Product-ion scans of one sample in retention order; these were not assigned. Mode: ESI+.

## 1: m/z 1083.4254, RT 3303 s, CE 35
strong (>30%): 519.1674 922.2764 1066.4005
medium (5-30%): 433.0195 434.2427 471.1739 520.2684 674.3572 681.6996 707.1703 764.4534 775.9259 782.4850 836.7006 885.9751 904.2228 920.1437 921.0619 952.6244 955.1071 1039.5670 1048.6565

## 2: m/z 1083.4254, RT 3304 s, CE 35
strong (>30%): 519.0829 921.3093 922.1573
medium (5-30%): 367.4364 432.9325 520.1958 561.1333 674.1656 682.0330 904.2850 937.3420 1040.4066 1065.2789 1066.2126
weak (<5%): 522.0865 585.9646 595.4874 637.4832 655.7568 708.8585 903.2241 1048.2056

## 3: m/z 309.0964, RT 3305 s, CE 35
strong (>30%): 147.0193 147.9818 293.0922
medium (5-30%): 102.9219 164.9415 166.0319 292.1469

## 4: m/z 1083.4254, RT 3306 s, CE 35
strong (>30%): 518.8544 520.2050 923.1366 938.3165 956.4084 1041.4192 1067.2361
medium (5-30%): 444.2106 543.9236 562.2302 618.2096 682.3624 708.2240 713.1082 783.3354 869.0909 873.9694 909.8258 922.0579 1019.3218 1025.6494 1043.4993

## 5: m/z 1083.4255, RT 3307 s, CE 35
strong (>30%): 519.1912 922.6533 923.3112 950.5122 956.1765 1040.7115 1041.4165
medium (5-30%): 305.3090 337.3235 368.3611 396.9548 614.8718 647.3823 674.1008 729.4851 773.2908 886.2660 903.4330 911.3375 920.9261 952.9984 1067.3842

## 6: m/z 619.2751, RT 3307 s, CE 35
strong (>30%): 273.1240 315.1807 317.2091 583.2350 601.2132
medium (5-30%): 196.1132 211.2200 226.1552 228.0769 242.1209 243.1770 255.0684 256.1259 258.0787 281.1817 287.2092 299.2374 303.1489 454.2269
weak (<5%): 227.0972 365.1758 557.3615

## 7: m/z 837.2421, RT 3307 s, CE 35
strong (>30%): 301.1274 302.1442 549.2050 550.1910
medium (5-30%): 258.1416 286.0931 287.1675 463.1304 464.1101 590.2068 820.2482

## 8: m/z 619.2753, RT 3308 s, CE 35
strong (>30%): 273.2023 317.1834 601.2416
medium (5-30%): 196.0491 211.1150 226.1801 228.1934 242.1692 243.1962 255.1750 256.0966 258.1736 281.1340 283.2353 299.2241 303.1337 315.2111 583.3414
weak (<5%): 198.1027 210.1361 287.1939 557.2654

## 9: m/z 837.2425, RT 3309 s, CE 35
strong (>30%): 301.1239 302.0663 549.1575 550.2091
medium (5-30%): 286.1723 463.0233 464.0175 506.2183 590.2788 820.2281
weak (<5%): 258.1295 287.1028 505.0640 589.1161 752.2055

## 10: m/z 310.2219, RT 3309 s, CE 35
strong (>30%): 146.9922 147.9527 293.0512
medium (5-30%): 103.0629 234.9065 292.2116

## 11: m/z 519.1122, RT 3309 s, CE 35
strong (>30%): 271.1029
medium (5-30%): 433.1079

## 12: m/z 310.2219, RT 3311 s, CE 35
strong (>30%): 146.9444 147.9746 293.1573
medium (5-30%): 103.0398 234.8931 292.2278

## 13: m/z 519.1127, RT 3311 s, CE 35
strong (>30%): 271.0708
medium (5-30%): 433.0958

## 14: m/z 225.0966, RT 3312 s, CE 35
strong (>30%): 206.9743 208.9851
medium (5-30%): 99.9112 104.9865 106.9402 108.9899 123.0820 147.0618 150.9552 163.0215 166.1112 167.1133 178.9451 183.0884 183.9876 189.0666 193.0122 197.0646 207.9690
weak (<5%): 144.9757 161.0605

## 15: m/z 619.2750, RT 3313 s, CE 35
strong (>30%): 273.2198 274.2508 584.3094 602.2647
medium (5-30%): 196.1093 211.1234 226.1841 228.1450 229.0600 242.0007 243.2007 255.0738 256.1633 258.1039 259.2403 299.0874 300.2691 315.2123 316.2253 317.1642 318.1946
weak (<5%): 282.2161

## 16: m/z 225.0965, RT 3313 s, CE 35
strong (>30%): 207.0503 209.0750
medium (5-30%): 107.0300 109.0119 126.8746 147.0777 165.0043 165.9088 166.9919 179.0212 182.9464 183.8943 189.0674 193.1467 197.0548 208.0352
weak (<5%): 128.8577 196.1315

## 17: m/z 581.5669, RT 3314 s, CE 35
strong (>30%): 287.1139 449.0973 515.2877 551.5271 563.2937
medium (5-30%): 196.1707 243.1679 261.1267 265.1932 355.7174 387.1725 437.3271 490.9252 517.3542 519.1050 520.9900 537.0297 553.0740 558.7735 564.2144 571.6642 572.3762

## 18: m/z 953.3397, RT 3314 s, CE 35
strong (>30%): 453.3868 773.4568 791.2342 839.4418 935.3052
medium (5-30%): 429.0026 433.3538 436.3475 476.9734 495.5820 518.8556 549.3976 643.6074 644.7701 663.5393 772.3821 800.9991 805.9700 807.5056 815.5419 894.2371 909.7155

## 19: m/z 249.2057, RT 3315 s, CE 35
strong (>30%): 114.8509 173.1000 231.0601
medium (5-30%): 117.0364 174.8894 188.9004 193.0155 203.0429 221.1192 232.0829
weak (<5%): 146.8627

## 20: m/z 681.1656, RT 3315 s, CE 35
strong (>30%): 301.1045 302.0303 550.1255
medium (5-30%): 285.9977 287.1462 549.2201 664.1959
weak (<5%): 506.2259

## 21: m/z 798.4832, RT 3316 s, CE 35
strong (>30%): 272.1287 320.8516 365.1066 380.8091 409.0692 469.0539 519.2319 520.2173 780.3593
medium (5-30%): 270.7502 276.8140 279.0953 295.1931 424.9968 453.1195 512.6663 580.9069 617.0977 636.3801 758.0034 768.2459 781.5880

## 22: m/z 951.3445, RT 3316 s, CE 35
strong (>30%): 642.3397 771.4321 789.3734 804.3257 932.7681 933.4516
medium (5-30%): 271.0251 415.1793 519.2748 641.6065 695.9100 731.5130 753.3471 754.6454 770.2902 775.4101 788.7193 803.4332 818.5204 819.5228 862.4589 926.2344

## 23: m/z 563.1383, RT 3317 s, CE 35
strong (>30%): 315.1103
medium (5-30%): 477.1614 519.1257

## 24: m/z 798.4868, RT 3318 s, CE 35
strong (>30%): 321.0767 365.0829 409.0819 425.0289 780.1279
medium (5-30%): 234.9185 271.2610 272.0177 278.9227 322.9806 367.2117 380.9069 434.1777 453.1769 468.7007 512.8973 519.3118 520.1475 616.8976 629.2158 636.4748 754.3624

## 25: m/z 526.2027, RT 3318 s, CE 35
strong (>30%): 361.9841 379.9741 446.4523 490.3136 491.1586 508.2726
medium (5-30%): 177.0134 201.1457 251.1734 260.3243 278.1840 309.2985 392.2968 397.2032 402.2178 468.1820 477.3677 482.5018 498.4615 499.4542 503.3928 517.3732

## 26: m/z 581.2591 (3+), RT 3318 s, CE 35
strong (>30%): 287.1358 404.7831 515.3015 563.1345
medium (5-30%): 253.2740 304.4385 333.2381 364.6675 383.8930 391.5140 418.3654 419.2522 437.0469 442.2011 449.2224 503.5049 537.3749 556.8168 564.5443 565.2454 571.8060 913.7532

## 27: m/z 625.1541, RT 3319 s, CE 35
strong (>30%): 287.1329 339.0336
medium (5-30%): 177.0458 301.2494 309.1419 317.0834 329.1828 359.0872 395.1232 581.3439 606.3885 607.1539
weak (<5%): 321.1560 589.2057

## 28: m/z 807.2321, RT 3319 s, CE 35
strong (>30%): 271.0218 519.0392
medium (5-30%): 289.0724 559.1556 789.2626
weak (<5%): 433.1795

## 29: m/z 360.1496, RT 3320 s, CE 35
strong (>30%): 225.9738 342.2609
medium (5-30%): 168.9593 191.1993 218.0717 260.2238 300.1105 302.2472 314.2261 315.2033 332.2824 343.1217 350.8258
weak (<5%): 245.9995 279.3257 319.8703

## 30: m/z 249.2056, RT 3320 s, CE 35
strong (>30%): 172.9556
medium (5-30%): 114.9572 116.9628 174.8937 189.0641 193.1827 231.1378
weak (<5%): 221.0638

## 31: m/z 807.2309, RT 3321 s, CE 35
strong (>30%): 271.0609 519.0886
medium (5-30%): 253.1340 289.1442 433.0847 559.2477 789.3122

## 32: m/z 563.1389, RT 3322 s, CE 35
strong (>30%): 315.1523
medium (5-30%): 316.0858 477.0670 478.1671 519.0624

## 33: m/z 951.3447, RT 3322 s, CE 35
strong (>30%): 642.4958 771.3349 933.3522
medium (5-30%): 519.0530 641.3356 753.4001 770.3515 788.1968 789.3370 804.4232 907.2356
weak (<5%): 685.1911 858.5776

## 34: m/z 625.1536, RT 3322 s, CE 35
strong (>30%): 176.9374 286.9651 288.0222 330.1006 339.1918 340.1500 607.5521 608.1822 614.3424
medium (5-30%): 178.1768 257.0862 318.1233 322.0829 329.0153 378.2747 395.1310 426.1841 450.0642 492.2383 582.3867 585.8954 590.8246

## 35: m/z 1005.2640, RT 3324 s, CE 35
strong (>30%): 975.2346
medium (5-30%): 337.0893 519.2253 974.5792 986.9583

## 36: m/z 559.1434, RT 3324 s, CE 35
strong (>30%): 310.9850 515.3798 541.1198
medium (5-30%): 243.0924 265.2480 267.2041 293.2190 329.1055 347.1266 395.0707 410.6868 436.9998 473.3984 523.1036 527.4119 540.2548
weak (<5%): 524.3193

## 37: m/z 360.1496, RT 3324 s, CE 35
strong (>30%): 226.1062 302.2339 342.3519
medium (5-30%): 161.9872 185.1913 198.1819 210.2319 234.0471 258.3138 283.1865 288.1809 300.2246 306.9064 314.2743 321.9618 330.7741 332.0459 333.8499 339.8401 341.2971 343.1153 350.9739

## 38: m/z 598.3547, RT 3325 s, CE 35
strong (>30%): 580.3447
medium (5-30%): 562.3178 570.3464

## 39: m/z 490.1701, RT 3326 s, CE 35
strong (>30%): 147.0722 473.2514
medium (5-30%): 309.0655 343.3324 471.3011 472.3275 480.4297
weak (<5%): 340.3385 341.1740 483.2441

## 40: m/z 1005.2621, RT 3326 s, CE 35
strong (>30%): 975.0745
medium (5-30%): 519.2418 986.9276

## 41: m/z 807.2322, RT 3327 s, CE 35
strong (>30%): 271.1027 272.1328 519.1115 520.1258
medium (5-30%): 252.9760 289.2222 290.2306 433.0991 434.2682 484.3203 559.2853 560.2808 789.7143 790.4293

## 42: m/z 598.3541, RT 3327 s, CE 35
strong (>30%): 580.2767
medium (5-30%): 562.2961 570.3278

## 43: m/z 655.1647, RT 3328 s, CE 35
strong (>30%): 317.1014 339.0102
medium (5-30%): 272.2463 287.0761 359.2623 425.2498 492.9464 523.2253 636.2903 637.1493
weak (<5%): 207.1095 491.3745 521.0767

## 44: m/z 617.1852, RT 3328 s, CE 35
strong (>30%): 599.3798
medium (5-30%): 301.1120 315.2577 454.2496 571.3187 573.3262 581.2612 589.3930
weak (<5%): 303.2385 449.0093

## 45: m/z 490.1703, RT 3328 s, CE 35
strong (>30%): 473.1038
medium (5-30%): 147.0567 399.3558 428.8872 462.2394
weak (<5%): 258.9330

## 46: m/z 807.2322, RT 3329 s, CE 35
strong (>30%): 271.0602 272.1427 519.1249 520.1320
medium (5-30%): 253.0386 289.0966 290.1894 433.0847 434.2020 560.2227 721.9586 790.1433

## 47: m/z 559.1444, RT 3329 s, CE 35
strong (>30%): 293.1422 311.1028 328.9760 541.1299
medium (5-30%): 230.9397 243.0605 247.2359 265.1876 283.0812 347.0436 434.4216 454.8405 515.2088 522.2183 523.0613 540.3664
weak (<5%): 271.2668 419.2407 427.3247

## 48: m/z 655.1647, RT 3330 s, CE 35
strong (>30%): 317.1928 339.1937 359.1831
medium (5-30%): 271.1095 272.2454 273.1580 425.1583 443.1336 491.1728 522.2371 636.5937 637.2480

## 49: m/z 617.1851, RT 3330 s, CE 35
strong (>30%): 454.3091 599.2004
medium (5-30%): 270.9701 315.1575 555.4644 571.1376 573.3665 581.2951 588.9499
weak (<5%): 448.5149 452.2244 583.3647 585.4437 589.9451

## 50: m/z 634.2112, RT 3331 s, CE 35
strong (>30%): 452.4967 453.1618 615.8970 616.5483
medium (5-30%): 270.9146 291.1171 315.2651 574.0521 598.3546 601.4416 615.0327
weak (<5%): 286.2690 288.8212 468.5052 602.3890

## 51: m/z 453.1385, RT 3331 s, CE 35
strong (>30%): 147.0900 291.1661
medium (5-30%): 187.0569 231.1459 259.2079 309.0672 351.2119 393.1523 417.1446 434.3400 435.1487
weak (<5%): 271.2828

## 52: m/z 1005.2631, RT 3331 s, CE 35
strong (>30%): 976.1195
medium (5-30%): 519.3158 520.0406 988.3131

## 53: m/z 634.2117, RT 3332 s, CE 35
strong (>30%): 453.0164 616.4308
medium (5-30%): 270.8611 291.1771 452.1099 615.3276
weak (<5%): 588.2187

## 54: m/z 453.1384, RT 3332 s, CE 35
strong (>30%): 147.0217 291.1227
medium (5-30%): 230.9813 271.0908 351.0591 435.2738
weak (<5%): 186.9054 288.7982 309.0361

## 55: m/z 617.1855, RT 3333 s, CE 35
strong (>30%): 600.1594
medium (5-30%): 301.1684 303.0032 314.1630 453.2731 454.8370 455.4822 471.2127 535.9888 556.3073 574.3254 581.8083 590.1431 608.6502
weak (<5%): 463.7955

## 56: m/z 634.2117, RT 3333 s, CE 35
strong (>30%): 255.1106 271.0534 301.1898 503.2398 617.1491
medium (5-30%): 208.9539 433.1790 453.2133 454.1605 455.5452 458.9168 500.8707 506.6763 573.5072 591.4374 599.3063 614.1071 616.4136
weak (<5%): 570.6401

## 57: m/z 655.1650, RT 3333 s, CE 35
strong (>30%): 317.0896 318.2170 339.1328 340.1349 359.1300 360.1310 492.2468 638.1502
medium (5-30%): 285.1275 302.1570 395.4358 425.3146 426.2390 491.1396 494.1998 518.1307 522.2083 536.1107 553.9761 574.1829 589.7636 637.4898

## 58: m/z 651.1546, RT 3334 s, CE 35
strong (>30%): 271.0731 519.1045
weak (<5%): 433.0142 565.1138

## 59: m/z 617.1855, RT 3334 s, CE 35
strong (>30%): 590.1559 600.4213
medium (5-30%): 270.0283 316.2177 352.3439 454.2980 455.3915 471.1795 481.2102 552.8345 556.4665 558.1896 572.3813 574.3359 582.4266 585.7966 599.7796 601.1562
weak (<5%): 181.9220 360.1667 422.4444 429.1902

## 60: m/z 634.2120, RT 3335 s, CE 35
strong (>30%): 255.1813 271.0875 301.1379 503.0509 617.2297
medium (5-30%): 387.2415 417.1373 433.2194 452.9608 453.7776 459.0895 470.0451 484.6956 529.7967 589.3926 591.3005 592.2087 599.3215 600.1780 618.3205
weak (<5%): 291.1105 549.3549

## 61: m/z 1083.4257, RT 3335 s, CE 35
strong (>30%): 519.1958 921.3214
medium (5-30%): 433.0890 920.0364 1039.3932 1065.3828
weak (<5%): 337.1682 655.1233

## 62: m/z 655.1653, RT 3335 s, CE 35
strong (>30%): 317.1820 318.2013 339.0699 340.1308 359.1154 360.2304 492.1456 638.1404
medium (5-30%): 322.0789 396.2030 425.1912 426.2607 462.2825 491.1523 494.4499 522.2083 535.2624 554.2812 567.1933 573.9292 602.2675 637.4769

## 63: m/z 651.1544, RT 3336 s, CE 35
strong (>30%): 271.0423 519.0705
medium (5-30%): 433.1209 565.0797

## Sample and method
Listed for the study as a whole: Petroselinum crispum, blank sample
Mass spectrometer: LTQ-FT (Thermo Fisher Scientific)
Sample: treatment: greenhouse grown; tissue: shoot; cultivar: Paramount; organism: Petroselinum crispum
Study: LC-MS analysis of parsley
